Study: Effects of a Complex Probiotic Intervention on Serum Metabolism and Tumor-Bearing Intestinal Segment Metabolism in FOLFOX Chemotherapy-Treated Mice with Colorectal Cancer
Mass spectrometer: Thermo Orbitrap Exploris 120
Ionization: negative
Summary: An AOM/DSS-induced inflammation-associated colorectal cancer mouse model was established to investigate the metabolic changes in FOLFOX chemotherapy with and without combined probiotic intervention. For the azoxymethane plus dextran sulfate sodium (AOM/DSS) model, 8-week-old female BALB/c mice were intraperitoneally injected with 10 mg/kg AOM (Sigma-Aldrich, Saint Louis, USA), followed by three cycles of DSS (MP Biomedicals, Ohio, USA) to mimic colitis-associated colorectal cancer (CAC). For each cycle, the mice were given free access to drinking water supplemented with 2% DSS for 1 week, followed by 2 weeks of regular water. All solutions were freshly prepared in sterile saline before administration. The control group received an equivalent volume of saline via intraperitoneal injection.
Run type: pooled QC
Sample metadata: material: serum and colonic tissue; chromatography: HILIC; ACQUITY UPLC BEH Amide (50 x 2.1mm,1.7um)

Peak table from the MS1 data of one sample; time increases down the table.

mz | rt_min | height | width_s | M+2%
293.087 | 0.56 | 5.2e5 | 6 | -
159.064 | 0.56 | 4.6e5 | 11 | -
89.175 | 0.56 | 4.3e5 | 3 | -
175.097 | 0.56 | 3.3e5 | 6 | -
89.286 | 0.56 | 2.7e5 | 3 | -
262.094 | 0.56 | 2.5e5 | 3 | -
641.088 | 0.56 | 2.5e5 | 7 | -
826.595 | 0.57 | 1.4e6 | 4 | -
86.172 | 0.57 | 1.3e6 | 3 | -
862.556 | 0.57 | 1.2e6 | 3 | -
249.076 | 0.57 | 8.4e5 | 7 | -
788.558 | 0.57 | 7.8e5 | 3 | -
537.414 | 0.57 | 6.4e5 | 8 | -
307.201 | 0.57 | 5.6e5 | 4 | -
85.836 | 0.57 | 5.5e5 | 3 | -
431.190 | 0.57 | 5.5e5 | 3 | -
365.180 | 0.57 | 4.8e5 | 3 | -
573.450 | 0.57 | 4.6e5 | 10 | -
96.735 | 0.57 | 4.6e5 | 3 | -
267.071 | 0.57 | 4.5e5 | 4 | -
943.595 | 0.57 | 4.5e5 | 7 | -
591.460 | 0.57 | 4.2e5 | 11 | -
563.429 | 0.57 | 3.8e5 | 5 | -
523.252 | 0.57 | 3.6e5 | 4 | -
89.399 | 0.57 | 3.2e5 | 3 | -
520.244 | 0.57 | 3.0e5 | 5 | -
97.040 | 0.57 | 3.0e5 | 7 | -
83.394 | 0.58 | 1.8e6 | 3 | -
93.509 | 0.58 | 1.8e6 | 3 | -
838.556 | 0.58 | 1.7e6 | 4 | -
770.509 | 0.58 | 1.7e6 | 3 | -
928.588 | 0.58 | 1.6e6 | 3 | -
353.232 | 0.58 | 1.3e6 | 4 | -
924.556 | 0.58 | 1.2e6 | 3 | -
952.589 | 0.58 | 1.0e6 | 3 | -
954.605 | 0.58 | 8.4e5 | 3 | -
365.195 | 0.58 | 8.3e5 | 7 | -
83.505 | 0.58 | 8.0e5 | 3 | -
810.505 | 0.58 | 7.2e5 | 3 | -
194.048 | 0.58 | 6.3e5 | 6 | -
241.573 | 0.58 | 5.7e5 | 3 | -
593.476 | 0.58 | 5.2e5 | 9 | -
86.508 | 0.58 | 5.1e5 | 6 | -
763.544 | 0.58 | 4.3e5 | 3 | -
758.508 | 0.58 | 2.8e5 | 3 | -
391.283 | 0.58 | 1.7e5 | 5 | -
900.556 | 0.59 | 1.7e6 | 3 | -
577.482 | 0.59 | 1.6e6 | 5 | -
575.466 | 0.59 | 1.5e6 | 9 | -
732.494 | 0.59 | 1.5e6 | 3 | -
786.505 | 0.59 | 1.5e6 | 4 | -
720.494 | 0.59 | 1.4e6 | 5 | -
83.057 | 0.59 | 1.3e6 | 3 | -
86.284 | 0.59 | 1.1e6 | 3 | -
856.600 | 0.59 | 1.0e6 | 3 | -
535.398 | 0.59 | 1.0e6 | 6 | -
926.569 | 0.59 | 9.8e5 | 3 | -
83.170 | 0.59 | 9.6e5 | 5 | -
744.494 | 0.59 | 9.4e5 | 3 | -
708.494 | 0.59 | 9.3e5 | 4 | -
930.602 | 0.59 | 8.4e5 | 3 | -
80.391 | 0.59 | 8.3e5 | 3 | -
992.629 | 0.59 | 8.2e5 | 2 | -
579.496 | 0.59 | 7.8e5 | 4 | -
529.330 | 0.59 | 5.9e5 | 3 | -
265.107 | 0.59 | 5.5e5 | 5 | -
86.396 | 0.59 | 5.2e5 | 5 | -
718.479 | 0.59 | 5.0e5 | 3 | -
83.281 | 0.59 | 4.5e5 | 4 | -
956.620 | 0.59 | 3.8e5 | 4 | -
262.144 | 0.59 | 3.8e5 | 5 | -
557.361 | 0.59 | 3.1e5 | 3 | -
281.238 | 0.59 | 3.0e5 | 3 | -
93.621 | 0.60 | 1.6e6 | 4 | -
301.103 | 0.60 | 1.5e6 | 3 | -
519.404 | 0.60 | 1.1e6 | 9 | -
734.509 | 0.60 | 8.9e5 | 5 | -
93.733 | 0.60 | 7.7e5 | 3 | -
145.050 | 0.60 | 6.4e5 | 8 | -
421.331 | 0.60 | 4.3e5 | 8 | -
886.614 | 0.60 | 3.4e5 | 3 | -
91.066 | 0.61 | 1.4e6 | 5 | -
254.175 | 0.61 | 5.6e5 | 8 | -
626.858 | 0.61 | 4.5e5 | 4 | -
336.147 | 0.61 | 4.4e5 | 5 | -
145.086 | 0.61 | 3.7e5 | 5 | -
91.177 | 0.61 | 3.5e5 | 3 | -
799.557 | 0.62 | 1.0e6 | 5 | -
294.178 | 0.62 | 3.6e5 | 13 | -
241.071 | 0.64 | 1.4e6 | 9 | -
142.060 | 0.64 | 1.4e6 | 4 | -
84.723 | 0.64 | 1.2e6 | 4 | -
696.494 | 0.64 | 1.2e6 | 3 | -
712.526 | 0.64 | 1.0e6 | 5 | -
85.171 | 0.64 | 9.7e5 | 4 | -
228.160 | 0.64 | 9.7e5 | 9 | -
876.555 | 0.64 | 7.1e5 | 3 | -
83.618 | 0.64 | 6.7e5 | 5 | -
240.159 | 0.64 | 6.3e5 | 6 | -
77.612 | 0.64 | 6.1e5 | 3 | -
84.834 | 0.64 | 5.8e5 | 3 | -
80.503 | 0.64 | 5.5e5 | 3 | -
166.050 | 0.64 | 5.2e5 | 5 | -
694.479 | 0.64 | 4.7e5 | 3 | -
760.487 | 0.64 | 4.5e5 | 6 | -
940.554 | 0.64 | 4.0e5 | 5 | -
808.618 | 0.65 | 1.8e6 | 3 | -
283.190 | 0.65 | 1.5e6 | 4 | -
117.070 | 0.65 | 1.5e6 | 5 | -
512.267 | 0.65 | 1.5e6 | 7 | -
266.139 | 0.65 | 1.4e6 | 5 | -
899.570 | 0.65 | 1.4e6 | 7 | -
287.007 | 0.65 | 1.3e6 | 5 | -
239.128 | 0.65 | 1.1e6 | 5 | -
862.575 | 0.65 | 1.1e6 | 4 | -
252.159 | 0.65 | 1.0e6 | 4 | -
161.998 | 0.65 | 1.0e6 | 4 | -
906.608 | 0.65 | 9.7e5 | 4 | -
277.216 | 0.65 | 9.5e5 | 4 | -
82.504 | 0.65 | 9.0e5 | 3 | -
770.565 | 0.65 | 8.9e5 | 5 | -
389.268 | 0.65 | 8.9e5 | 3 | -
147.011 | 0.65 | 8.5e5 | 11 | -
888.593 | 0.65 | 8.0e5 | 8 | -
904.587 | 0.65 | 7.6e5 | 5 | -
107.050 | 0.65 | 7.6e5 | 4 | -
82.056 | 0.65 | 7.4e5 | 3 | -
88.064 | 0.65 | 7.0e5 | 5 | -
147.045 | 0.65 | 6.6e5 | 3 | -
892.553 | 0.65 | 6.6e5 | 3 | -
79.390 | 0.65 | 6.6e5 | 3 | -
199.133 | 0.65 | 6.4e5 | 3 | -
902.569 | 0.65 | 6.3e5 | 5 | -
784.618 | 0.65 | 6.3e5 | 3 | -
80.727 | 0.65 | 6.0e5 | 4 | -
672.495 | 0.65 | 5.8e5 | 3 | -
339.107 | 0.65 | 5.5e5 | 5 | -
520.407 | 0.65 | 5.3e5 | 7 | -
267.123 | 0.65 | 5.2e5 | 5 | -
551.466 | 0.65 | 5.2e5 | 9 | -
517.388 | 0.65 | 5.1e5 | 8 | -
684.494 | 0.65 | 4.9e5 | 3 | -
958.639 | 0.65 | 4.4e5 | 7 | -
153.019 | 0.65 | 4.3e5 | 5 | -
227.128 | 0.65 | 4.2e5 | 8 | -
686.510 | 0.65 | 4.1e5 | 3 | -
493.387 | 0.65 | 3.9e5 | 7 | -
86.024 | 0.65 | 3.8e5 | 29 | -
250.144 | 0.65 | 3.7e5 | 12 | -
918.566 | 0.65 | 3.6e5 | 5 | -
206.012 | 0.65 | 3.6e5 | 36 | -
549.450 | 0.65 | 3.4e5 | 9 | -
241.216 | 0.65 | 3.3e5 | 7 | -
125.035 | 0.65 | 2.8e5 | 3 | -
79.957 | 0.65 | 2.7e5 | 8 | -
201.149 | 0.66 | 1.6e6 | 3 | -
226.144 | 0.66 | 1.4e6 | 4 | -
335.221 | 0.66 | 1.4e6 | 5 | -
349.237 | 0.66 | 1.4e6 | 4 | -
163.039 | 0.66 | 1.3e6 | 13 | -
173.008 | 0.66 | 1.1e6 | 6 | -
359.185 | 0.66 | 1.1e6 | 5 | -
366.118 | 0.66 | 1.0e6 | 3 | -
175.024 | 0.66 | 8.9e5 | 7 | -
351.216 | 0.66 | 8.8e5 | 7 | -
349.149 | 0.66 | 8.6e5 | 5 | -
521.419 | 0.66 | 8.5e5 | 8 | -
795.547 | 0.66 | 7.1e5 | 11 | -
945.633 | 0.66 | 6.5e5 | 3 | -
309.279 | 0.66 | 6.0e5 | 4 | -
269.247 | 0.66 | 5.9e5 | 6 | -
183.102 | 0.66 | 5.4e5 | 5 | -
944.588 | 0.66 | 5.4e5 | 7 | -
214.144 | 0.66 | 5.2e5 | 7 | -
547.435 | 0.66 | 4.9e5 | 8 | -
794.536 | 0.66 | 4.6e5 | 11 | -
491.371 | 0.66 | 4.3e5 | 5 | -
237.112 | 0.66 | 4.2e5 | 4 | -
145.014 | 0.66 | 4.1e5 | 13 | -
233.029 | 0.66 | 3.6e5 | 7 | -
327.217 | 0.66 | 3.4e5 | 9 | -
836.562 | 0.66 | 3.3e5 | 5 | -
88.175 | 0.66 | 3.3e5 | 3 | -
461.327 | 0.66 | 3.3e5 | 3 | -
523.434 | 0.66 | 3.0e5 | 5 | -
130.087 | 0.66 | 2.7e5 | 8 | -
199.169 | 0.66 | 2.5e5 | 6 | -
237.061 | 0.67 | 1.9e6 | 9 | -
119.034 | 0.67 | 1.1e6 | 9 | -
465.303 | 0.67 | 1.1e6 | 9 | -
101.060 | 0.67 | 1.0e6 | 5 | -
942.578 | 0.67 | 9.0e5 | 6 | -
157.086 | 0.67 | 8.8e5 | 6 | -
994.618 | 0.67 | 8.3e5 | 5 | -
377.232 | 0.67 | 7.4e5 | 5 | -
245.117 | 0.67 | 7.1e5 | 5 | -
970.610 | 0.67 | 5.9e5 | 3 | -
557.286 | 0.67 | 5.9e5 | 4 | -
214.057 | 0.67 | 4.9e5 | 3 | -
142.998 | 0.67 | 4.6e5 | 9 | -
496.246 | 0.67 | 4.6e5 | 19 | -
527.284 | 0.67 | 4.3e5 | 4 | -
496.271 | 0.67 | 4.3e5 | 9 | -
297.169 | 0.67 | 3.3e5 | 5 | -
83.013 | 0.67 | 3.2e5 | 16 | -
269.175 | 0.67 | 3.0e5 | 6 | -
898.578 | 0.68 | 1.8e6 | 6 | -
761.578 | 0.68 | 1.6e6 | 7 | -
250.111 | 0.68 | 1.6e6 | 5 | -
984.625 | 0.68 | 1.6e6 | 3 | -
555.271 | 0.68 | 1.3e6 | 7 | -
116.928 | 0.68 | 1.2e6 | 33 | -
461.310 | 0.68 | 1.2e6 | 6 | -
511.253 | 0.68 | 1.1e6 | 5 | -
447.204 | 0.68 | 1.0e6 | 9 | -
281.050 | 0.68 | 9.8e5 | 8 | -
299.076 | 0.68 | 8.8e5 | 5 | -
513.269 | 0.68 | 8.0e5 | 5 | -
239.077 | 0.68 | 6.2e5 | 3 | -
960.623 | 0.68 | 5.6e5 | 3 | -
963.634 | 0.68 | 5.1e5 | 5 | -
195.050 | 0.68 | 5.0e5 | 5 | -
505.279 | 0.68 | 4.8e5 | 7 | -
481.278 | 0.68 | 4.5e5 | 7 | -
223.045 | 0.68 | 4.3e5 | 5 | -
268.154 | 0.68 | 4.2e5 | 5 | -
889.595 | 0.68 | 4.1e5 | 7 | -
455.263 | 0.68 | 3.9e5 | 3 | -
403.159 | 0.68 | 3.6e5 | 6 | -
857.513 | 0.68 | 3.4e5 | 30 | -
249.025 | 0.68 | 3.2e5 | 11 | -
497.274 | 0.68 | 3.1e5 | 4 | -
431.263 | 0.68 | 2.7e5 | 3 | -
263.043 | 0.69 | 1.9e6 | 4 | -
531.271 | 0.69 | 1.3e6 | 6 | -
270.170 | 0.69 | 1.3e6 | 6 | -
331.077 | 0.69 | 1.0e6 | 3 | -
255.079 | 0.69 | 9.5e5 | 5 | -
337.149 | 0.69 | 8.1e5 | 5 | -
900.588 | 0.69 | 7.8e5 | 4 | -
369.300 | 0.69 | 7.7e5 | 4 | -
1012.656 | 0.69 | 7.6e5 | 3 | -
926.609 | 0.69 | 7.4e5 | 5 | -
914.549 | 0.69 | 7.2e5 | 6 | -
509.322 | 0.69 | 7.1e5 | 3 | -
265.040 | 0.69 | 6.5e5 | 4 | -
190.035 | 0.69 | 6.3e5 | 15 | -
483.307 | 0.69 | 6.3e5 | 3 | -
507.306 | 0.69 | 5.9e5 | 3 | -
186.055 | 0.69 | 5.8e5 | 3 | -
871.687 | 0.69 | 5.7e5 | 9 | -
251.095 | 0.69 | 5.0e5 | 29 | -
229.143 | 0.69 | 4.2e5 | 5 | -
311.167 | 0.69 | 3.6e5 | 14 | -
874.575 | 0.69 | 3.2e5 | 5 | -
76.970 | 0.69 | 3.1e5 | 8 | -
435.221 | 0.69 | 3.1e5 | 4 | -
290.062 | 0.70 | 1.4e6 | 5 | -
187.133 | 0.70 | 9.6e5 | 5 | -
228.027 | 0.70 | 6.7e5 | 13 | -
247.133 | 0.70 | 5.5e5 | 3 | -
309.069 | 0.70 | 3.9e5 | 3 | -
399.183 | 0.70 | 3.1e5 | 4 | -
335.151 | 0.70 | 2.9e5 | 3 | -
230.024 | 0.70 | 2.8e5 | 9 | -
97.040 | 0.70 | 2.3e5 | 26 | -
409.306 | 0.70 | 2.2e5 | 5 | -
473.267 | 0.70 | 1.9e5 | 5 | -
225.112 | 0.71 | 1.7e6 | 6 | -
375.252 | 0.71 | 1.5e6 | 5 | -
255.159 | 0.71 | 1.1e6 | 9 | -
172.957 | 0.71 | 9.1e5 | 7 | -
553.300 | 0.71 | 8.9e5 | 5 | -
119.016 | 0.71 | 6.8e5 | 8 | -
325.183 | 0.71 | 3.9e5 | 32 | -
232.924 | 0.71 | 3.7e5 | 4 | -
250.967 | 0.71 | 3.3e5 | 3 | -
277.073 | 0.71 | 3.1e5 | 5 | -
185.017 | 0.71 | 3.0e5 | 5 | -
337.235 | 0.71 | 2.6e5 | 7 | -
869.672 | 0.71 | 2.2e5 | 7 | -
511.300 | 0.71 | 2.0e5 | 16 | -
151.061 | 0.72 | 5.0e5 | 3 | -
191.072 | 0.72 | 4.8e5 | 3 | -
102.019 | 0.72 | 4.6e5 | 16 | -
367.284 | 0.72 | 3.8e5 | 3 | -
91.040 | 0.72 | 3.2e5 | 3 | -
297.065 | 0.72 | 2.6e5 | 3 | -
147.946 | 0.72 | 2.3e5 | 24 | -
783.516 | 0.72 | 1.6e5 | 19 | -
180.033 | 0.73 | 1.1e6 | 11 | -
91.055 | 0.73 | 8.5e5 | 5 | -
313.092 | 0.73 | 7.7e5 | 5 | -
135.045 | 0.73 | 5.1e5 | 5 | -
309.118 | 0.73 | 3.6e5 | 7 | -
97.004 | 0.73 | 3.0e5 | 4 | -
858.518 | 0.73 | 1.6e5 | 20 | -
453.175 | 0.73 | 1.6e5 | 11 | -
140.010 | 0.74 | 1.2e6 | 5 | -
315.082 | 0.74 | 9.2e5 | 3 | -
183.015 | 0.74 | 3.9e5 | 3 | -
751.440 | 0.74 | 3.8e5 | 12 | -
172.036 | 0.74 | 2.8e5 | 4 | -
267.071 | 0.74 | 2.4e5 | 14 | -
954.605 | 0.74 | 1.5e5 | 4 | -
537.288 | 0.76 | 4.0e5 | 5 | -
249.062 | 0.76 | 2.6e5 | 4 | -
928.584 | 0.76 | 2.6e5 | 9 | -
484.274 | 0.76 | 1.6e5 | 17 | -
266.059 | 0.77 | 9.1e5 | 11 | -
133.050 | 0.77 | 4.6e5 | 11 | -
281.138 | 0.77 | 2.4e5 | 3 | -
261.052 | 0.77 | 2.3e5 | 3 | -
93.841 | 0.77 | 1.7e5 | 9 | -
118.992 | 0.77 | 1.4e5 | 25 | -
790.576 | 0.77 | 1.4e5 | 9 | -
886.614 | 0.77 | 1.4e5 | 7 | -
253.055 | 0.77 | 1.4e5 | 9 | -
94.065 | 0.77 | 1.2e5 | 7 | -
896.598 | 0.78 | 5.8e5 | 11 | -
211.133 | 0.78 | 5.6e5 | 5 | -
869.567 | 0.78 | 3.0e5 | 9 | -
926.567 | 0.78 | 2.1e5 | 7 | -
898.614 | 0.78 | 2.1e5 | 9 | -
87.029 | 0.78 | 1.9e5 | 9 | -
765.521 | 0.78 | 1.8e5 | 6 | -
860.601 | 0.78 | 1.7e5 | 7 | -
447.168 | 0.78 | 1.6e5 | 5 | -
389.180 | 0.78 | 1.5e5 | 3 | -
850.600 | 0.79 | 2.1e5 | 11 | -
895.582 | 0.79 | 1.9e5 | 9 | -
998.570 | 0.79 | 1.5e5 | 6 | -
931.565 | 0.79 | 1.4e5 | 7 | -
99.008 | 0.80 | 1.2e6 | 10 | -
218.045 | 0.80 | 7.3e5 | 14 | -
870.577 | 0.80 | 5.6e5 | 10 | -
315.216 | 0.80 | 4.2e5 | 6 | -
956.578 | 0.80 | 2.7e5 | 7 | -
789.574 | 0.80 | 2.7e5 | 9 | -
137.035 | 0.80 | 2.6e5 | 4 | -
834.581 | 0.80 | 2.6e5 | 13 | -
445.295 | 0.80 | 2.0e5 | 5 | -
591.352 | 0.80 | 1.6e5 | 16 | -
95.025 | 0.80 | 1.5e5 | 19 | -
96.956 | 0.80 | 1.2e5 | 8 | -
471.222 | 0.80 | 1.1e5 | 5 | -
278.051 | 0.81 | 6.4e5 | 11 | -
892.562 | 0.81 | 4.5e5 | 10 | -
253.030 | 0.81 | 4.3e5 | 14 | -
127.001 | 0.81 | 3.5e5 | 10 | -
261.024 | 0.81 | 3.2e5 | 10 | -
899.681 | 0.81 | 3.0e5 | 9 | -
207.059 | 0.81 | 2.8e5 | 5 | -
982.596 | 0.81 | 2.6e5 | 7 | -
397.013 | 0.81 | 2.2e5 | 5 | -
907.532 | 0.81 | 1.5e5 | 24 | -
972.552 | 0.81 | 1.3e5 | 5 | -
116.071 | 0.81 | 1.1e5 | 21 | -
383.290 | 0.81 | 1.1e5 | 7 | -
239.091 | 0.82 | 7.6e5 | 4 | -
868.564 | 0.82 | 5.2e5 | 9 | -
87.004 | 0.82 | 4.2e5 | 9 | -
954.561 | 0.82 | 2.4e5 | 5 | -
153.055 | 0.82 | 1.7e5 | 3 | -
165.019 | 0.82 | 1.6e5 | 15 | -
341.268 | 0.83 | 1.4e6 | 3 | -
875.616 | 0.83 | 5.0e5 | 11 | -
359.188 | 0.83 | 4.9e5 | 3 | -
375.181 | 0.83 | 4.3e5 | 19 | -
417.139 | 0.83 | 3.5e5 | 3 | -
897.602 | 0.83 | 3.1e5 | 10 | -
920.596 | 0.83 | 2.7e5 | 10 | -
432.222 | 0.83 | 2.4e5 | 7 | -
235.045 | 0.83 | 2.2e5 | 9 | -
246.980 | 0.83 | 1.9e5 | 45 | -
405.263 | 0.83 | 1.5e5 | 3 | -
641.088 | 0.83 | 1.5e5 | 22 | -
361.235 | 0.83 | 1.5e5 | 10 | -
386.080 | 0.83 | 1.3e5 | 4 | -
221.081 | 0.83 | 1.2e5 | 3 | -
313.201 | 0.83 | 1.1e5 | 5 | -
369.227 | 0.84 | 1.8e6 | 6 | -
280.066 | 0.84 | 1.7e6 | 11 | -
339.253 | 0.84 | 1.4e6 | 3 | -
146.965 | 0.84 | 1.1e6 | 9 | -
353.232 | 0.84 | 1.1e6 | 7 | -
255.046 | 0.84 | 1.0e6 | 25 | -
112.015 | 0.84 | 6.7e5 | 4 | -
367.211 | 0.84 | 5.9e5 | 7 | -
171.986 | 0.84 | 5.9e5 | 9 | -
321.137 | 0.84 | 4.9e5 | 5 | -
195.087 | 0.84 | 3.9e5 | 5 | -
855.499 | 0.84 | 3.7e5 | 33 | -
157.050 | 0.84 | 3.7e5 | 7 | -
135.066 | 0.84 | 3.5e5 | 4 | -
577.373 | 0.84 | 2.6e5 | 19 | -
155.020 | 0.84 | 2.5e5 | 3 | -
143.071 | 0.84 | 2.1e5 | 3 | -
595.492 | 0.84 | 1.7e5 | 5 | -
187.046 | 0.84 | 1.7e5 | 3 | -
